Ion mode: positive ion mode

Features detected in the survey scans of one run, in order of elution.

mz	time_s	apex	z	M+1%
226.961	1033	1.2e1	-	-
805.615	1033	1.0e1	-	-
538.543	1033	4.9e1	-	-
591.567	1033	4.4e1	-	-
635.626	1033	3.9e1	-	-
702.681	1033	3.5e1	-	-
523.503	1033	3.4e1	-	-
744.511	1033	2.2e1	-	-
444.343	1033	1.2e1	-	-
628.573	1034	4.9e1	-	-
621.615	1034	4.7e1	-	-
617.586	1034	4.4e1	-	-
567.573	1034	4.1e1	-	-
560.527	1034	3.4e1	-	-
112.093	1034	1.9e1	-	-
595.604	1034	4.6e1	-	-
399.317	1034	4.3e1	-	-
573.504	1034	3.4e1	-	-
686.649	1034	3.4e1	-	-
313.243	1034	2.8e1	-	-
681.647	1034	2.3e1	-	-
742.714	1034	1.5e1	-	-
534.505	1035	4.5e1	-	-
642.595	1035	3.8e1	-	-
385.297	1035	3.2e1	-	-
659.632	1035	3.0e1	-	-
429.324	1035	2.7e1	-	-
619.451	1035	2.2e1	-	-
746.752	1035	2.1e1	-	-
700.223	1035	2.1e1	-	-
529.448	1035	1.8e1	-	-
149.940	1035	1.2e1	-	-
617.572	1035	4.5e1	-	-
553.549	1035	3.8e1	-	-
217.109	1035	3.1e1	-	-
473.355	1035	2.7e1	-	-
685.215	1035	2.7e1	-	-
507.469	1035	2.5e1	-	-
712.664	1035	2.5e1	-	-
420.330	1035	1.8e1	-	-
544.492	1035	1.8e1	-	-
607.601	1036	4.8e1	-	-
637.659	1036	4.1e1	-	-
146.983	1036	3.7e1	-	-
623.620	1036	3.5e1	-	-
559.492	1036	3.4e1	-	-
625.655	1036	3.1e1	-	-
556.583	1036	2.7e1	-	-
670.638	1036	2.4e1	-	-
103.960	1036	2.2e1	-	-
707.490	1036	1.6e1	-	-
541.442	1036	1.5e1	-	-
579.564	1036	4.6e1	-	-
645.608	1036	4.3e1	-	-
539.542	1036	4.2e1	-	-
672.646	1036	3.9e1	-	-
583.604	1036	3.5e1	-	-
569.590	1036	3.2e1	-	-
702.695	1036	3.1e1	-	-
558.495	1036	2.7e1	-	-
641.591	1036	2.6e1	-	-
719.728	1036	2.3e1	-	-
586.529	1037	3.5e1	-	-
102.131	1037	3.3e1	-	-
714.694	1037	2.5e1	-	-
698.652	1037	2.5e1	-	-
478.427	1037	1.8e1	-	-
638.661	1037	4.8e1	-	-
623.631	1037	4.7e1	-	-
443.338	1037	4.6e1	-	-
570.596	1037	3.4e1	-	-
698.229	1037	3.3e1	-	-
217.113	1037	3.3e1	-	-
265.975	1037	2.2e1	-	-
625.542	1037	2.2e1	-	-
514.545	1037	1.6e1	-	-
401.298	1038	4.5e1	-	-
601.548	1038	3.8e1	-	-
661.636	1038	3.3e1	-	-
570.486	1038	3.3e1	-	-
136.027	1038	1.3e1	-	-
499.392	1038	1.3e1	-	-
593.586	1038	4.9e1	-	-
588.541	1038	4.6e1	-	-
587.530	1038	4.3e1	-	-
643.589	1038	3.7e1	-	-
571.498	1038	3.5e1	-	-
535.504	1038	3.1e1	-	-
645.615	1039	3.5e1	-	-
539.533	1039	3.3e1	-	-
273.173	1039	3.0e1	-	-
508.484	1039	2.0e1	-	-
684.211	1039	1.8e1	-	-
628.574	1039	4.4e1	-	-
357.261	1039	3.9e1	-	-
537.518	1039	3.5e1	-	-
663.666	1039	3.4e1	-	-
549.513	1039	3.3e1	-	-
559.500	1039	3.3e1	-	-
541.558	1039	3.0e1	-	-
584.607	1039	2.8e1	-	-
528.559	1039	2.3e1	-	-
480.457	1039	1.7e1	-	-
742.506	1039	1.6e1	-	-
124.092	1039	1.2e1	-	-
619.592	1040	4.5e1	-	-
674.661	1040	4.4e1	-	-
526.538	1040	3.8e1	-	-
691.526	1040	3.1e1	-	-
718.706	1040	2.8e1	-	-
158.970	1040	1.9e1	-	-
380.337	1040	1.5e1	-	-
591.567	1040	4.5e1	-	-
670.632	1040	3.2e1	-	-
517.439	1040	3.2e1	-	-
510.516	1040	2.8e1	-	-
516.443	1040	2.0e1	-	-
589.551	1041	4.5e1	-	-
617.582	1041	3.9e1	-	-
654.607	1041	3.4e1	-	-
547.499	1041	2.8e1	-	-
558.501	1041	2.4e1	-	-
747.574	1041	2.3e1	-	-
518.475	1041	2.2e1	-	-
421.333	1041	1.9e1	-	-
358.277	1041	1.4e1	-	-
464.431	1041	1.1e1	-	-
651.653	1041	4.2e1	-	-
586.533	1041	4.2e1	-	-
599.523	1041	2.7e1	-	-
555.565	1041	2.5e1	-	-
530.474	1041	1.7e1	-	-
959.577	1041	1.0e1	-	-
574.533	1042	4.9e1	-	-
598.609	1042	3.8e1	-	-
570.605	1042	2.7e1	-	-
506.479	1042	2.4e1	-	-
621.439	1042	2.4e1	-	-
509.493	1042	2.2e1	-	-
492.457	1042	2.2e1	-	-
555.451	1042	1.3e1	-	-
615.557	1042	4.8e1	-	-
621.618	1042	4.7e1	-	-
635.640	1042	4.2e1	-	-
399.308	1042	4.1e1	-	-
512.526	1042	3.5e1	-	-
510.502	1042	3.4e1	-	-
508.489	1042	2.9e1	-	-
680.713	1042	2.8e1	-	-
669.623	1042	2.8e1	-	-
391.288	1042	2.5e1	-	-
598.530	1042	2.4e1	-	-
605.587	1043	4.9e1	-	-
565.544	1043	4.7e1	-	-
563.532	1043	4.7e1	-	-
658.625	1043	4.4e1	-	-
401.292	1043	4.1e1	-	-
659.614	1043	4.0e1	-	-
700.674	1043	3.4e1	-	-
720.725	1043	2.9e1	-	-
696.673	1043	2.8e1	-	-
521.480	1043	2.7e1	-	-
105.957	1043	1.4e1	-	-
647.635	1043	4.2e1	-	-
561.520	1043	3.0e1	-	-
695.505	1043	2.6e1	-	-
129.994	1043	2.2e1	-	-
528.431	1043	2.0e1	-	-
103.957	1043	1.8e1	-	-
522.503	1044	4.2e1	-	-
637.641	1044	4.1e1	-	-
494.470	1044	2.0e1	-	-
509.485	1044	1.9e1	-	-
518.462	1044	1.9e1	-	-
529.434	1044	1.8e1	-	-
491.437	1044	1.6e1	-	-
549.520	1044	3.7e1	-	-
692.699	1044	3.7e1	-	-
556.576	1044	3.4e1	-	-
625.642	1044	2.9e1	-	-
352.356	1044	2.5e1	-	-
533.368	1044	1.8e1	-	-
642.588	1045	4.1e1	-	-
146.986	1045	3.7e1	-	-
413.274	1045	3.4e1	-	-
661.641	1045	3.4e1	-	-
706.713	1045	3.3e1	-	-
217.108	1045	3.1e1	-	-
514.532	1045	2.1e1	-	-
675.547	1045	1.9e1	-	-
683.636	1045	1.7e1	-	-
623.512	1045	1.6e1	-	-
170.102	1045	1.3e1	-	-
782.701	1045	1.1e1	-	-
630.596	1045	4.9e1	-	-
629.569	1045	4.0e1	-	-
544.494	1045	2.8e1	-	-
698.651	1045	2.5e1	-	-
519.456	1045	1.7e1	-	-
568.461	1045	1.1e1	-	-
600.547	1046	4.2e1	-	-
551.534	1046	4.1e1	-	-
510.513	1046	3.1e1	-	-
445.326	1046	3.0e1	-	-
265.971	1046	2.8e1	-	-
273.169	1046	2.4e1	-	-
473.363	1046	2.2e1	-	-
226.961	1046	1.9e1	-	-
493.454	1046	1.7e1	-	-
358.270	1046	9.1e0	-	-
536.521	1046	4.6e1	-	-
628.582	1046	4.3e1	-	-
649.633	1046	4.2e1	-	-
633.611	1046	4.1e1	-	-
765.525	1046	3.0e1	-	-
265.967	1046	2.6e1	-	-
627.557	1047	4.0e1	-	-
682.634	1047	3.6e1	-	-
753.428	1047	3.5e1	-	-
504.451	1047	2.6e1	-	-
525.523	1047	2.5e1	-	-
701.670	1047	2.4e1	-	-
487.375	1047	1.9e1	-	-
635.632	1047	4.7e1	-	-
567.563	1047	3.7e1	-	-
765.534	1047	3.2e1	-	-
512.519	1047	2.9e1	-	-
597.624	1047	2.9e1	-	-
766.519	1047	2.7e1	-	-
494.472	1047	2.2e1	-	-
513.524	1047	1.6e1	-	-
862.615	1047	1.0e1	-	-
581.570	1048	4.1e1	-	-
702.680	1048	3.5e1	-	-
807.582	1048	3.4e1	-	-
708.701	1048	2.9e1	-	-
655.600	1048	2.8e1	-	-
744.719	1048	2.3e1	-	-
526.436	1048	1.7e1	-	-
563.538	1048	4.3e1	-	-
643.597	1048	3.0e1	-	-
671.626	1048	2.6e1	-	-
407.338	1048	1.8e1	-	-
708.508	1049	4.4e1	-	-
668.635	1049	4.1e1	-	-
641.571	1049	3.6e1	-	-
535.496	1049	3.6e1	-	-
498.508	1049	2.6e1	-	-
747.570	1049	2.6e1	-	-
111.021	1049	1.2e1	-	-
649.453	1049	1.1e1	-	-
562.531	1049	4.8e1	-	-
595.604	1049	4.8e1	-	-
656.618	1049	3.4e1	-	-
560.508	1049	3.3e1	-	-
558.508	1049	2.9e1	-	-
339.355	1049	2.4e1	-	-
406.326	1049	2.0e1	-	-
784.744	1049	1.3e1	-	-
663.477	1050	3.7e1	-	-
357.272	1050	3.6e1	-	-
685.441	1050	3.4e1	-	-
509.494	1050	2.9e1	-	-
507.464	1050	2.5e1	-	-
484.394	1050	2.3e1	-	-
544.471	1050	2.0e1	-	-
514.541	1050	1.8e1	-	-
358.270	1050	1.4e1	-	-
795.544	1050	1.1e1	-	-
593.579	1050	4.7e1	-	-
532.486	1050	3.2e1	-	-
500.524	1050	1.5e1	-	-
477.416	1050	1.3e1	-	-
609.610	1051	4.7e1	-	-
647.631	1051	4.4e1	-	-
764.542	1051	4.2e1	-	-
611.632	1051	2.7e1	-	-
689.687	1051	2.5e1	-	-
217.109	1051	2.4e1	-	-
489.363	1051	2.2e1	-	-
662.471	1051	1.8e1	-	-
510.507	1051	3.3e1	-	-
429.320	1051	3.2e1	-	-
553.559	1051	3.0e1	-	-
537.511	1051	2.8e1	-	-
570.592	1051	2.6e1	-	-
571.491	1051	2.5e1	-	-
570.483	1051	2.5e1	-	-
494.465	1051	2.2e1	-	-
635.634	1052	4.5e1	-	-
443.335	1052	4.4e1	-	-
575.526	1052	4.2e1	-	-
617.580	1052	3.9e1	-	-
561.509	1052	3.5e1	-	-
587.533	1052	3.0e1	-	-
659.625	1052	2.8e1	-	-
730.721	1052	2.3e1	-	-
543.466	1052	2.3e1	-	-
542.571	1052	2.2e1	-	-
519.466	1052	2.2e1	-	-
657.619	1052	2.1e1	-	-
408.375	1052	1.4e1	-	-
621.617	1052	4.5e1	-	-
357.265	1052	4.4e1	-	-
601.550	1052	4.1e1	-	-
561.523	1052	3.9e1	-	-
546.503	1052	3.4e1	-	-
385.304	1052	2.8e1	-	-
718.704	1052	2.8e1	-	-
703.692	1052	2.3e1	-	-
502.426	1052	1.3e1	-	-
690.677	1053	4.9e1	-	-
548.515	1053	4.7e1	-	-
526.535	1053	4.7e1	-	-
572.503	1053	4.1e1	-	-
611.645	1053	2.8e1	-	-
555.568	1053	2.5e1	-	-
750.541	1053	4.8e1	-	-
692.711	1053	4.3e1	-	-
586.529	1053	4.2e1	-	-
522.505	1053	4.1e1	-	-
670.628	1053	3.7e1	-	-
559.500	1053	3.0e1	-	-
557.482	1053	2.7e1	-	-
518.466	1053	2.7e1	-	-
700.684	1053	2.5e1	-	-
327.259	1053	1.9e1	-	-
136.022	1053	1.4e1	-	-
628.569	1054	3.7e1	-	-
573.511	1054	3.1e1	-	-
586.542	1054	3.1e1	-	-
498.503	1054	2.3e1	-	-
595.595	1054	4.6e1	-	-
688.665	1054	4.4e1	-	-
654.624	1054	3.7e1	-	-
589.555	1054	3.4e1	-	-
112.089	1054	2.4e1	-	-
273.174	1054	2.3e1	-	-
724.682	1054	1.7e1	-	-
478.451	1054	1.5e1	-	-
414.286	1054	1.3e1	-	-
658.626	1055	4.7e1	-	-
401.293	1055	3.8e1	-	-
551.526	1055	3.6e1	-	-
102.129	1055	3.6e1	-	-
217.111	1055	2.9e1	-	-
385.296	1055	2.8e1	-	-
691.517	1055	1.9e1	-	-
510.500	1055	3.7e1	-	-
704.707	1055	3.6e1	-	-
145.990	1055	3.1e1	-	-
341.272	1055	2.3e1	-	-
399.307	1055	2.3e1	-	-
232.018	1055	1.9e1	-	-
304.988	1055	1.6e1	-	-
478.451	1055	1.5e1	-	-
158.968	1056	4.5e1	-	-
644.613	1056	4.1e1	-	-
413.277	1056	3.3e1	-	-
627.570	1056	3.1e1	-	-
569.595	1056	2.7e1	-	-
530.473	1056	1.8e1	-	-
501.403	1056	1.6e1	-	-
446.327	1056	1.5e1	-	-
746.768	1056	1.5e1	-	-
674.652	1056	4.7e1	-	-
553.555	1056	3.3e1	-	-
567.577	1056	3.3e1	-	-
313.236	1056	3.0e1	-	-
444.325	1056	1.0e1	-	-
602.571	1057	4.3e1	-	-
541.555	1057	2.6e1	-	-
362.933	1057	2.5e1	-	-
429.324	1057	2.4e1	-	-
401.944	1057	1.9e1	-	-
686.648	1057	4.6e1	-	-
524.514	1057	4.0e1	-	-
619.590	1057	3.9e1	-	-
684.638	1057	3.0e1	-	-
523.500	1057	2.8e1	-	-
506.468	1057	2.3e1	-	-
542.441	1057	1.6e1	-	-
215.137	1057	1.2e1	-	-
572.510	1058	3.2e1	-	-
129.991	1058	3.1e1	-	-
469.923	1058	2.3e1	-	-
566.895	1058	1.3e1	-	-
750.531	1058	4.3e1	-	-
614.555	1058	3.9e1	-	-
571.503	1058	3.5e1	-	-
719.721	1058	2.6e1	-	-
675.670	1058	2.2e1	-	-
647.504	1058	2.0e1	-	-
504.448	1058	1.7e1	-	-
304.983	1058	1.7e1	-	-
750.745	1058	1.6e1	-	-
556.596	1058	1.6e1	-	-
615.560	1059	4.4e1	-	-
525.525	1059	2.7e1	-	-
694.509	1059	2.1e1	-	-
